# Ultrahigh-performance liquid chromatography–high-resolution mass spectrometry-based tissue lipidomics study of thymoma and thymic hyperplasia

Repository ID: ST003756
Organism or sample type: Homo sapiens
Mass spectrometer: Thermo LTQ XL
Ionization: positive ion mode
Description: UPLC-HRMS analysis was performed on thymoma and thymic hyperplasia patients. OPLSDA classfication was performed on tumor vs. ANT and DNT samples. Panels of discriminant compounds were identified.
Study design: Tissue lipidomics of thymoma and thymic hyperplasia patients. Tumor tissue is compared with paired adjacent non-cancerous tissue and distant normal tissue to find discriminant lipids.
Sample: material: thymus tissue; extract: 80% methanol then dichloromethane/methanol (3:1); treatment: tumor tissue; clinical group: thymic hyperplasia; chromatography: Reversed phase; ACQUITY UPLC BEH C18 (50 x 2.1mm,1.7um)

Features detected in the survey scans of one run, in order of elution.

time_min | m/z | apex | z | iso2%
16.31 | 832.739 | 5.1e4 | 1 | -
16.31 | 104.115 | 9.8e3 | - | -
16.31 | 601.403 | 6.7e3 | - | -
16.31 | 265.196 | 6.5e3 | - | -
16.31 | 573.444 | 6.0e3 | - | -
16.31 | 161.071 | 5.1e3 | - | -
16.33 | 384.376 | 8.5e3 | - | -
16.33 | 429.376 | 4.9e3 | - | -
16.33 | 837.692 | 4.7e3 | - | -
16.35 | 427.388 | 9.3e3 | - | -
16.35 | 889.723 | 6.9e3 | - | -
16.35 | 863.708 | 6.5e3 | 1 | -
16.36 | 424.301 | 6.2e3 | - | -
16.36 | 430.416 | 5.8e3 | - | -
16.38 | 948.799 | 5.0e4 | 1 | -
16.38 | 102.533 | 3.3e4 | - | -
16.38 | 943.713 | 2.2e4 | 1 | -
16.38 | 896.741 | 1.6e4 | 1 | -
16.38 | 429.373 | 8.9e3 | - | -
16.38 | 811.678 | 6.3e3 | - | -
16.38 | 385.363 | 6.3e3 | - | -
16.38 | 906.773 | 4.9e3 | - | -
16.38 | 967.813 | 4.9e3 | - | -
16.38 | 265.144 | 4.8e3 | - | -
16.38 | 974.814 | 4.7e3 | - | -
16.39 | 927.738 | 2.9e4 | 1 | 31
16.39 | 225.149 | 1.3e4 | - | -
16.39 | 630.751 | 5.2e3 | - | -
16.41 | 700.626 | 9.0e3 | - | -
16.41 | 922.821 | 6.3e3 | - | -
16.42 | 841.669 | 3.9e4 | 1 | -
16.42 | 799.678 | 2.0e4 | 1 | -
16.42 | 1143.367 | 1.8e4 | 1 | -
16.42 | 850.778 | 1.3e4 | - | -
16.42 | 815.653 | 1.0e4 | - | -
16.42 | 384.380 | 6.7e3 | - | -
16.42 | 328.284 | 6.0e3 | - | -
16.42 | 719.541 | 5.2e3 | - | -
16.44 | 876.794 | 2.6e4 | 1 | -
16.44 | 846.673 | 1.5e4 | - | -
16.44 | 1187.054 | 9.5e3 | - | -
16.44 | 133.105 | 6.5e3 | - | -
16.44 | 1017.823 | 6.1e3 | - | -
16.44 | 1183.020 | 4.5e3 | - | -
16.47 | 916.794 | 2.0e4 | 1 | -
16.47 | 211.692 | 1.6e4 | - | -
16.47 | 339.336 | 9.7e3 | - | -
16.47 | 158.081 | 8.4e3 | - | -
16.47 | 911.788 | 7.7e3 | - | -
16.48 | 198.146 | 4.1e4 | - | -
16.48 | 873.922 | 1.5e4 | - | -
16.48 | 383.335 | 1.5e4 | - | -
16.48 | 950.800 | 1.3e4 | - | -
16.48 | 881.753 | 9.6e3 | 1 | -
16.48 | 211.943 | 8.6e3 | - | -
16.48 | 910.783 | 8.1e3 | - | -
16.50 | 846.810 | 3.9e4 | 1 | -
16.50 | 218.196 | 3.4e4 | 2 | -
16.50 | 200.017 | 3.3e4 | - | -
16.50 | 224.699 | 2.5e4 | - | -
16.50 | 940.805 | 2.0e4 | 1 | -
16.50 | 429.451 | 1.9e4 | - | -
16.50 | 873.646 | 1.8e4 | - | -
16.50 | 218.446 | 1.8e4 | - | -
16.50 | 895.814 | 1.6e4 | - | -
16.50 | 1142.366 | 1.5e4 | - | -
16.50 | 1044.841 | 1.5e4 | - | -
16.50 | 227.165 | 1.4e4 | - | -
16.50 | 966.258 | 1.4e4 | - | -
16.50 | 956.863 | 1.3e4 | 1 | -
16.50 | 618.407 | 1.1e4 | - | -
16.50 | 221.412 | 9.3e3 | - | -
16.50 | 770.713 | 8.9e3 | - | -
16.50 | 941.830 | 8.5e3 | - | -
16.50 | 315.514 | 8.2e3 | - | -
16.50 | 976.829 | 7.4e3 | - | -
16.50 | 450.318 | 6.8e3 | - | -
16.50 | 190.868 | 5.9e3 | - | -
16.50 | 387.357 | 5.8e3 | - | -
16.51 | 873.853 | 3.0e4 | - | -
16.51 | 848.788 | 1.8e4 | - | -
16.51 | 224.950 | 1.3e4 | - | -
16.51 | 846.681 | 1.2e4 | - | -
16.51 | 339.333 | 1.1e4 | - | -
16.51 | 1145.367 | 9.5e3 | - | -
16.51 | 198.230 | 8.7e3 | - | -
16.51 | 241.568 | 8.6e3 | - | -
16.51 | 218.321 | 8.3e3 | - | -
16.51 | 283.548 | 7.1e3 | - | -
16.53 | 872.830 | 5.5e4 | 1 | -
16.53 | 898.847 | 4.3e4 | 1 | -
16.53 | 872.876 | 2.6e4 | 1 | -
16.53 | 872.909 | 2.5e4 | 1 | -
16.53 | 914.790 | 2.2e4 | 1 | -
16.53 | 872.652 | 2.1e4 | 1 | -
16.53 | 872.633 | 1.8e4 | 3 | -
16.53 | 894.811 | 1.6e4 | - | -
16.53 | 873.032 | 1.5e4 | - | -
16.53 | 338.335 | 1.5e4 | - | -
16.53 | 929.821 | 1.4e4 | - | -
16.53 | 1069.852 | 1.4e4 | - | -
16.53 | 954.810 | 8.9e3 | - | -
16.53 | 954.847 | 8.8e3 | - | -
16.53 | 856.747 | 8.7e3 | - | -
16.53 | 128.070 | 7.8e3 | - | -
16.53 | 890.798 | 7.1e3 | - | -
16.54 | 846.797 | 3.2e4 | - | -
16.54 | 384.338 | 2.9e4 | - | -
16.54 | 920.825 | 2.7e4 | - | -
16.54 | 200.013 | 2.5e4 | - | -
16.54 | 872.925 | 2.3e4 | - | -
16.54 | 898.897 | 2.1e4 | 1 | -
16.54 | 872.615 | 2.0e4 | 3 | -
16.54 | 942.811 | 1.9e4 | 1 | -
16.54 | 940.829 | 1.6e4 | - | -
16.54 | 898.926 | 1.6e4 | - | -
16.54 | 384.364 | 1.4e4 | - | -
16.54 | 102.981 | 8.1e3 | - | -
16.56 | 873.701 | 2.7e4 | - | -
16.56 | 898.708 | 2.6e4 | 1 | -
16.56 | 881.761 | 9.5e3 | - | -
16.56 | 239.148 | 6.2e3 | - | -
16.56 | 874.001 | 5.6e3 | - | -
16.56 | 103.094 | 5.1e3 | - | -
16.57 | 1043.838 | 1.6e4 | - | -
16.57 | 849.060 | 7.3e3 | - | -
16.59 | 873.719 | 1.9e4 | - | -
16.59 | 810.743 | 1.8e4 | - | -
16.59 | 899.890 | 8.2e3 | - | -
16.59 | 385.337 | 7.5e3 | - | -
16.59 | 250.957 | 5.3e3 | - | -
16.59 | 927.739 | 4.7e3 | - | -
16.59 | 457.399 | 4.5e3 | - | -
16.60 | 836.773 | 1.4e4 | - | -
16.60 | 384.330 | 1.4e4 | - | -
16.60 | 231.116 | 1.1e4 | - | -
16.60 | 176.107 | 8.6e3 | - | -
16.60 | 573.444 | 6.7e3 | - | -
16.60 | 130.049 | 6.3e3 | - | -
16.60 | 213.005 | 5.0e3 | - | -
16.60 | 228.990 | 4.5e3 | - | -
16.62 | 198.150 | 2.5e4 | - | -
16.62 | 898.866 | 1.3e4 | - | -
16.62 | 872.897 | 1.3e4 | - | -
16.62 | 881.700 | 8.8e3 | 1 | -
16.62 | 630.752 | 8.8e3 | - | -
16.62 | 434.323 | 7.4e3 | - | -
16.62 | 788.544 | 5.0e3 | - | -
16.63 | 783.726 | 3.2e4 | - | -
16.63 | 103.122 | 1.4e4 | - | -
16.63 | 891.740 | 8.5e3 | - | -
16.63 | 436.341 | 6.6e3 | - | -
16.63 | 719.540 | 5.8e3 | - | -
16.65 | 872.715 | 2.4e4 | - | -
16.65 | 865.723 | 1.2e4 | 1 | -
16.65 | 180.102 | 8.3e3 | - | -
16.65 | 332.331 | 7.6e3 | - | -
16.65 | 144.065 | 6.6e3 | - | -
16.65 | 209.154 | 6.5e3 | - | -
16.65 | 813.694 | 6.4e3 | - | -
16.65 | 275.278 | 5.6e3 | - | -
16.65 | 328.284 | 5.0e3 | - | -
16.66 | 102.757 | 4.6e4 | - | -
16.66 | 912.798 | 2.3e4 | 1 | -
16.66 | 102.869 | 2.0e4 | - | -
16.66 | 945.727 | 1.9e4 | 1 | -
16.66 | 839.710 | 9.0e3 | - | -
16.66 | 268.076 | 7.8e3 | - | -
16.66 | 791.675 | 7.5e3 | - | -
16.66 | 384.314 | 6.5e3 | - | -
16.66 | 814.696 | 5.6e3 | - | -
16.66 | 855.683 | 5.3e3 | - | -
16.66 | 186.149 | 5.1e3 | - | -
16.68 | 929.755 | 2.1e4 | 1 | -
16.68 | 874.810 | 1.6e4 | - | -
16.68 | 135.002 | 1.1e4 | - | -
16.69 | 356.352 | 1.0e4 | - | -
16.69 | 863.792 | 7.6e3 | - | -
16.69 | 132.065 | 5.7e3 | - | -
16.69 | 331.340 | 5.6e3 | - | -
16.69 | 111.091 | 5.0e3 | - | -
16.71 | 855.733 | 2.1e4 | - | -
16.71 | 427.389 | 9.7e3 | - | -
16.72 | 848.690 | 2.1e4 | - | -
16.72 | 825.777 | 1.3e4 | - | -
16.72 | 930.854 | 1.3e4 | - | -
16.74 | 848.842 | 2.4e4 | 1 | -
16.74 | 848.859 | 2.0e4 | 1 | -
16.74 | 843.684 | 1.8e4 | 1 | -
16.75 | 901.753 | 5.3e4 | - | -
16.75 | 874.665 | 4.4e4 | 1 | -
16.75 | 900.895 | 3.7e4 | 1 | -
16.75 | 900.724 | 3.4e4 | 1 | -
16.75 | 874.690 | 3.3e4 | 1 | -
16.75 | 200.017 | 3.1e4 | - | -
16.75 | 874.591 | 2.6e4 | 3 | -
16.75 | 849.732 | 2.5e4 | - | -
16.75 | 900.675 | 2.1e4 | 1 | -
16.75 | 930.810 | 1.9e4 | - | -
16.75 | 800.058 | 1.9e4 | - | -
